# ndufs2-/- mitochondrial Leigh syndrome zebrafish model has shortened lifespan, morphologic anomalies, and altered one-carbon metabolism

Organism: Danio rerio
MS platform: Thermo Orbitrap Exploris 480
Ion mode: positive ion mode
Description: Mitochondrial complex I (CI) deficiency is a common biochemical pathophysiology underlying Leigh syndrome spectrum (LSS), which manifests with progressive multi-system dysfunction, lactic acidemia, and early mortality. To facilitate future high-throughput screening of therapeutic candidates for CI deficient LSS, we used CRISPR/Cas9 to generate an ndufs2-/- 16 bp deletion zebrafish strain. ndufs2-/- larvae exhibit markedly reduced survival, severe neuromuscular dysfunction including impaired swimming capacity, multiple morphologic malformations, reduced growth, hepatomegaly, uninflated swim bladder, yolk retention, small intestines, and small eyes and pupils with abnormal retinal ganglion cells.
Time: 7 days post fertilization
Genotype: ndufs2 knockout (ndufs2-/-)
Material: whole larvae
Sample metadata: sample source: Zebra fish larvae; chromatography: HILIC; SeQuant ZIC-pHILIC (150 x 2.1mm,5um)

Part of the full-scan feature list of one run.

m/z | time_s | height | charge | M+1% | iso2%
337.171 | 761 | 1.2e5 | - | - | -
223.025 | 761 | 1.1e5 | - | - | -
377.198 | 761 | 1.1e5 | - | - | -
170.129 | 762 | 1.8e6 | - | - | -
146.166 | 762 | 6.6e5 | 1 | 9 | -
195.123 | 762 | 3.1e5 | - | - | -
375.139 | 762 | 2.8e5 | - | - | -
1049.632 | 762 | 2.0e5 | - | - | -
187.108 | 762 | 1.8e5 | - | - | -
131.084 | 762 | 1.1e5 | - | - | -
335.188 | 762 | 1.0e5 | - | - | -
120.102 | 763 | 1.5e6 | - | - | -
463.283 | 763 | 3.0e5 | - | - | -
359.205 | 763 | 2.8e5 | - | - | -
208.170 | 763 | 2.2e5 | - | - | -
229.104 | 763 | 1.6e5 | - | - | -
1154.193 | 763 | 1.6e5 | - | - | -
584.358 | 763 | 1.5e5 | 2 | 58 | -
80.050 | 763 | 1.1e5 | - | - | -
311.036 | 763 | 1.0e5 | - | - | -
169.098 | 763 | 9.0e4 | - | - | -
191.077 | 765 | 1.5e6 | - | - | -
185.069 | 765 | 6.8e5 | - | - | -
527.253 | 765 | 2.0e5 | - | - | -
603.235 | 765 | 1.5e5 | - | - | -
961.829 | 765 | 1.4e5 | - | - | -
654.110 | 765 | 1.1e5 | - | - | -
271.144 | 765 | 1.1e5 | - | - | -
1049.085 | 765 | 1.1e5 | - | - | -
204.045 | 766 | 9.9e5 | - | - | -
359.165 | 766 | 5.6e5 | 1 | 16 | -
435.147 | 766 | 2.4e5 | - | - | -
130.089 | 766 | 1.2e5 | - | - | -
99.092 | 766 | 9.3e4 | - | - | -
82.065 | 766 | 7.5e4 | - | - | -
327.081 | 768 | 1.6e5 | - | - | -
363.048 | 769 | 1.0e5 | - | - | -
289.054 | 769 | 8.2e4 | - | - | -
120.102 | 772 | 1.6e6 | - | - | -
170.129 | 772 | 1.5e6 | - | - | -
116.071 | 772 | 8.7e5 | - | - | -
503.000 | 772 | 7.9e4 | - | - | -
481.018 | 773 | 7.5e4 | - | - | -
122.082 | 776 | 2.9e5 | - | - | -
122.080 | 776 | 1.4e5 | - | - | -
104.071 | 778 | 9.0e5 | 1 | 5 | -
128.071 | 778 | 3.1e5 | - | - | -
385.030 | 778 | 1.2e5 | - | - | -
142.948 | 778 | 7.9e4 | - | - | -
204.045 | 781 | 1.3e6 | - | - | -
147.112 | 784 | 1.5e5 | - | - | -
104.071 | 785 | 7.9e5 | - | - | -
428.038 | 785 | 5.3e5 | 1 | 14 | -
158.093 | 786 | 5.1e5 | 1 | 6 | -
386.208 | 786 | 1.2e5 | - | - | -
170.129 | 789 | 1.6e6 | - | - | -
235.057 | 791 | 2.2e5 | - | - | -
961.912 | 791 | 1.4e5 | 2 | 73 | -
204.045 | 792 | 1.4e6 | - | - | -
176.116 | 792 | 8.6e5 | 1 | 7 | -
197.101 | 792 | 7.2e5 | 1 | 7 | -
219.083 | 792 | 3.6e5 | - | - | -
213.075 | 792 | 2.3e5 | - | - | -
257.934 | 792 | 2.1e5 | - | - | -
962.079 | 792 | 1.4e5 | - | - | -
355.087 | 792 | 8.1e4 | - | - | -
171.150 | 794 | 1.3e6 | - | - | -
155.082 | 794 | 1.0e5 | - | - | -
175.124 | 795 | 1.8e5 | - | - | -
1134.887 | 795 | 8.4e4 | - | - | -
175.122 | 796 | 5.8e5 | 1 | 22 | -
175.123 | 799 | 2.4e5 | - | - | -
180.904 | 799 | 9.5e4 | - | - | -
962.247 | 804 | 1.1e5 | - | - | -
95.061 | 805 | 1.3e5 | - | - | -
120.102 | 807 | 1.6e6 | - | - | -
367.095 | 807 | 2.0e5 | - | - | -
247.167 | 807 | 1.2e5 | - | - | -
179.036 | 807 | 1.1e5 | - | - | -
212.096 | 808 | 1.2e6 | - | - | -
888.227 | 811 | 7.5e4 | - | - | -
189.135 | 812 | 6.8e5 | - | - | -
451.121 | 812 | 8.6e4 | - | - | -
150.113 | 814 | 1.1e6 | - | - | -
195.123 | 814 | 2.8e5 | - | - | -
136.062 | 817 | 4.5e5 | - | - | -
128.954 | 817 | 1.8e5 | - | - | -
114.067 | 821 | 1.1e5 | - | - | -
118.087 | 821 | 1.0e5 | - | - | -
121.106 | 824 | 1.1e5 | - | - | -
160.902 | 825 | 2.0e5 | - | - | -
452.882 | 825 | 1.3e5 | - | - | -
144.928 | 827 | 3.0e5 | - | - | -
204.045 | 828 | 1.6e6 | - | - | -
962.162 | 829 | 9.9e4 | - | - | -
136.062 | 832 | 4.0e5 | - | - | -
130.098 | 834 | 6.3e5 | - | - | -
230.125 | 834 | 2.6e5 | - | - | -
171.149 | 835 | 1.2e6 | - | - | -
114.066 | 838 | 1.3e5 | - | - | -
172.120 | 838 | 7.8e4 | - | - | -
153.064 | 840 | 2.6e5 | - | - | -
962.329 | 840 | 7.6e4 | - | - | -
1049.358 | 841 | 9.3e4 | - | - | -
89.071 | 842 | 9.5e5 | 1 | 4 | -
216.012 | 842 | 8.7e4 | - | - | -
171.149 | 844 | 1.2e6 | - | - | -
132.066 | 844 | 8.4e5 | - | - | -
390.878 | 847 | 1.5e5 | - | - | -
298.945 | 847 | 1.2e5 | - | - | -
180.045 | 847 | 1.1e5 | - | - | -
116.071 | 850 | 6.2e5 | - | - | -
374.904 | 850 | 1.8e5 | - | - | -
189.074 | 850 | 7.6e4 | - | - | -
212.096 | 851 | 1.1e6 | - | - | -
162.034 | 852 | 2.9e5 | - | - | -
357.982 | 852 | 9.8e4 | - | - | -
353.956 | 854 | 1.0e5 | - | - | -
409.923 | 854 | 9.8e4 | - | - | -
315.971 | 854 | 9.2e4 | - | - | -
150.113 | 858 | 1.1e6 | - | - | -
130.098 | 858 | 1.0e6 | 1 | 7 | -
317.989 | 858 | 8.4e4 | - | - | -
89.071 | 860 | 7.8e5 | - | - | -
186.035 | 860 | 7.2e5 | - | - | -
240.012 | 860 | 1.8e5 | - | - | -
307.019 | 860 | 7.8e4 | - | - | -
212.095 | 861 | 1.2e6 | - | - | -
198.001 | 861 | 7.6e4 | - | - | -
204.045 | 863 | 1.9e6 | - | - | -
258.023 | 863 | 1.2e5 | - | - | -
104.071 | 864 | 7.2e5 | - | - | -
298.995 | 864 | 8.0e4 | - | - | -
90.055 | 865 | 5.5e5 | - | - | -
279.094 | 865 | 2.7e5 | - | - | -
263.082 | 865 | 1.5e5 | - | - | -
151.097 | 865 | 1.4e5 | - | - | -
335.016 | 865 | 1.4e5 | - | - | -
393.949 | 867 | 2.0e5 | - | - | -
468.856 | 867 | 1.0e5 | - | - | -
171.149 | 868 | 1.3e6 | - | - | -
257.039 | 868 | 3.0e5 | - | - | -
221.072 | 868 | 1.3e5 | - | - | -
222.001 | 868 | 1.2e5 | - | - | -
